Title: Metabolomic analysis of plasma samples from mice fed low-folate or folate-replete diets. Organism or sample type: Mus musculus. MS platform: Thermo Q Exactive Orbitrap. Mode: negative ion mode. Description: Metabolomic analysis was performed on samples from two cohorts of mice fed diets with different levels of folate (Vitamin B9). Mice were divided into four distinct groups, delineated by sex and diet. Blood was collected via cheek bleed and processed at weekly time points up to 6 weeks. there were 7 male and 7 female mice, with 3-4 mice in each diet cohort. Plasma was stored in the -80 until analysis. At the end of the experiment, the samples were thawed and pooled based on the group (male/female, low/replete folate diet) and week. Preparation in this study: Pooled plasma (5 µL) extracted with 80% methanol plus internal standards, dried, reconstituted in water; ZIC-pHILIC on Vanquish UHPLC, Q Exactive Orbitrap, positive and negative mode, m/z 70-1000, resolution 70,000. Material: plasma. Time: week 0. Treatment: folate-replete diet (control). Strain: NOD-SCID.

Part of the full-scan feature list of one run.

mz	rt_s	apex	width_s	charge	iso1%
287.912	516	2.3e5	11	1	19
329.923	516	2.1e5	8	-	-
364.890	516	1.4e5	11	1	21
152.884	516	1.3e5	16	-	-
96.922	516	1.3e5	15	-	-
304.017	516	1.2e5	14	-	-
792.537	516	1.1e5	19	1	47
290.906	516	8.3e4	8	-	-
421.931	516	7.0e4	13	-	-
396.866	516	6.7e4	8	-	-
277.932	516	6.5e4	9	-	-
174.955	516	6.0e4	9	-	-
161.843	516	5.2e4	15	-	-
648.146	516	4.5e4	11	-	-
247.041	516	4.4e4	7	-	-
155.947	516	4.2e4	7	-	-
258.099	516	4.0e4	16	-	-
132.067	516	4.0e4	8	-	-
198.955	517	3.5e5	9	-	-
233.925	517	2.6e5	8	1	20
146.867	517	2.0e5	12	-	-
257.925	517	1.9e5	8	-	-
320.093	517	1.3e5	8	-	-
259.921	517	1.2e5	9	-	-
275.936	517	1.0e5	8	-	-
270.798	517	1.0e5	13	-	-
292.892	517	9.6e4	8	-	-
406.904	517	9.2e4	9	-	-
363.972	517	8.5e4	15	-	-
197.959	517	8.3e4	13	-	-
260.919	517	7.9e4	8	-	-
420.647	517	7.8e4	7	-	-
288.121	517	6.9e4	8	-	-
364.955	517	6.7e4	8	-	-
164.840	517	6.6e4	11	-	-
303.234	517	5.9e4	99	-	-
316.903	517	5.6e4	11	-	-
252.942	517	5.1e4	9	-	-
351.067	517	4.1e4	7	-	-
203.104	518	2.5e5	10	-	-
438.986	518	2.2e5	7	-	-
132.887	518	1.9e5	8	-	-
234.922	518	1.6e5	9	-	-
268.801	518	1.4e5	15	-	-
266.804	518	1.1e5	12	-	-
108.902	518	8.7e4	14	-	-
891.421	518	7.3e4	6	-	-
284.776	518	7.0e4	11	-	-
464.982	518	6.0e4	6	-	-
238.022	518	5.9e4	9	-	-
208.846	518	4.8e4	10	-	-
212.840	518	3.8e4	12	-	-
372.972	518	3.5e4	8	-	-
362.008	519	2.7e5	8	-	-
144.870	519	2.1e5	13	-	-
275.054	519	1.3e5	12	-	-
349.071	519	1.2e5	8	-	-
363.005	519	1.0e5	9	-	-
396.985	519	1.0e5	9	-	-
265.020	519	9.2e4	15	-	-
361.975	519	7.4e4	14	-	-
362.957	519	6.9e4	8	-	-
214.946	519	6.4e4	8	-	-
822.568	519	5.6e4	15	-	-
437.989	519	4.8e4	8	-	-
154.881	519	4.3e4	13	-	-
368.994	519	4.2e4	5	-	-
172.098	519	4.1e4	41	-	-
242.104	519	4.1e4	12	-	-
113.000	519	3.9e4	16	-	-
127.015	519	3.3e4	23	-	-
98.967	521	3.6e5	14	-	-
215.025	521	3.1e5	36	-	-
507.057	521	3.0e5	7	1	33
470.084	521	1.8e5	7	-	-
506.060	521	1.2e5	8	-	-
549.057	521	1.2e5	9	1	30
290.089	521	9.9e4	9	-	-
284.034	521	9.5e4	8	-	-
148.864	521	9.2e4	8	-	-
105.019	521	8.3e4	14	-	-
88.004	521	7.8e4	16	-	-
306.014	521	7.3e4	16	-	-
548.061	521	6.3e4	8	-	-
110.899	521	5.8e4	16	-	-
284.126	521	5.8e4	22	-	-
173.832	521	5.4e4	19	-	-
236.078	521	5.1e4	7	-	-
262.784	521	4.7e4	8	-	-
77.970	521	4.2e4	232	-	-
162.840	522	3.6e5	19	-	-
471.080	522	3.0e5	8	1	22
71.014	522	1.9e5	6	-	-
214.951	522	1.2e5	15	-	-
250.094	522	7.7e4	7	-	-
244.119	522	6.4e4	21	-	-
210.843	522	6.2e4	15	-	-
135.895	522	5.3e4	17	-	-
269.213	522	5.1e4	41	-	-
431.100	522	4.6e4	8	-	-
365.969	522	3.4e4	11	-	-
138.860	523	1.8e5	26	-	-
280.104	523	1.5e5	13	-	-
429.084	523	1.4e5	14	-	-
125.900	523	1.1e5	8	-	-
152.872	523	8.6e4	16	-	-
313.057	523	7.9e4	13	-	-
202.073	523	7.8e4	9	-	-
216.088	523	7.5e4	6	-	-
807.200	523	7.0e4	10	-	-
807.110	523	6.2e4	14	-	-
418.967	523	5.7e4	15	-	-
83.014	523	5.5e4	14	-	-
419.934	523	5.5e4	14	-	-
300.019	523	5.4e4	9	-	-
216.946	523	4.2e4	13	-	-
217.114	523	4.1e4	19	-	-
222.810	523	4.1e4	8	-	-
887.821	523	3.3e4	12	-	-
217.019	524	1.2e5	29	-	-
295.229	524	3.9e4	26	-	-
173.829	525	1.9e5	7	-	-
275.000	525	1.8e5	15	-	-
379.070	525	1.6e5	31	-	-
218.807	525	8.6e4	17	-	-
338.959	525	6.9e4	8	-	-
160.062	525	6.0e4	19	-	-
336.961	525	4.2e4	15	-	-
139.077	525	3.5e4	66	-	-
220.808	526	1.2e5	22	-	-
176.827	526	1.2e5	22	-	-
137.025	526	7.0e4	22	-	-
340.989	526	6.2e4	13	-	-
483.023	526	5.9e4	8	-	-
193.816	526	5.4e4	26	-	-
216.781	526	5.4e4	7	-	-
256.990	526	5.2e4	13	-	-
175.829	526	3.7e4	12	-	-
122.025	526	3.2e4	24	-	-
323.080	528	3.3e5	22	-	-
174.829	528	3.1e5	22	-	-
87.009	528	2.8e5	14	-	-
425.065	528	2.2e5	9	1	21
276.997	528	1.1e5	14	-	-
403.083	528	8.5e4	12	-	-
424.069	528	5.8e4	12	-	-
633.178	528	5.5e4	13	-	-
233.044	528	5.5e4	14	-	-
214.784	528	4.3e4	6	-	-
485.020	528	3.2e4	8	-	-
118.970	528	3.2e4	9	-	-
94.978	528	3.1e4	15	-	-
257.820	529	1.7e5	9	-	-
255.823	529	1.7e5	9	-	-
214.811	529	6.9e4	13	-	-
116.973	529	6.7e4	7	-	-
888.121	529	6.2e4	12	-	-
280.237	529	6.2e4	48	-	-
222.805	529	5.6e4	8	-	-
178.007	529	5.3e4	8	-	-
111.020	529	4.7e4	16	-	-
321.083	529	3.5e4	7	-	-
212.021	530	1.7e5	12	-	-
176.010	530	1.7e5	7	-	-
215.019	530	1.2e5	14	-	-
259.817	530	8.2e4	8	-	-
212.055	530	7.8e4	6	-	-
224.013	530	7.5e4	6	-	-
868.694	530	5.5e4	12	-	-
125.900	531	2.4e5	10	-	-
308.099	531	1.8e5	13	1	17
221.033	531	7.4e4	6	-	-
347.076	531	6.4e4	12	-	-
215.056	531	6.3e4	10	-	-
214.019	531	4.5e4	8	-	-
983.532	531	3.7e4	7	-	-
86.033	531	3.5e4	9	-	-
139.007	532	1.8e5	10	-	-
200.054	532	9.1e4	10	-	-
161.010	532	6.2e4	32	-	-
842.560	532	5.5e4	13	-	-
177.093	532	4.4e4	28	-	-
154.088	532	4.2e4	28	-	-
141.056	532	3.3e4	10	-	-
303.126	533	1.9e5	17	-	-
74.025	533	1.0e5	10	-	-
331.115	533	9.4e4	14	-	-
294.070	533	7.4e4	10	-	-
261.150	533	6.7e4	67	-	-
295.103	533	4.7e4	7	-	-
146.046	533	4.5e4	20	-	-
127.040	533	4.4e4	46	-	-
126.056	533	4.2e4	12	-	-
102.020	533	3.9e4	17	-	-
170.083	533	3.4e4	9	-	-
375.155	533	3.3e4	6	-	-
204.056	533	3.2e4	9	-	-
153.067	533	3.0e4	15	-	-
306.101	535	1.7e5	14	1	30
271.103	535	1.2e5	10	-	-
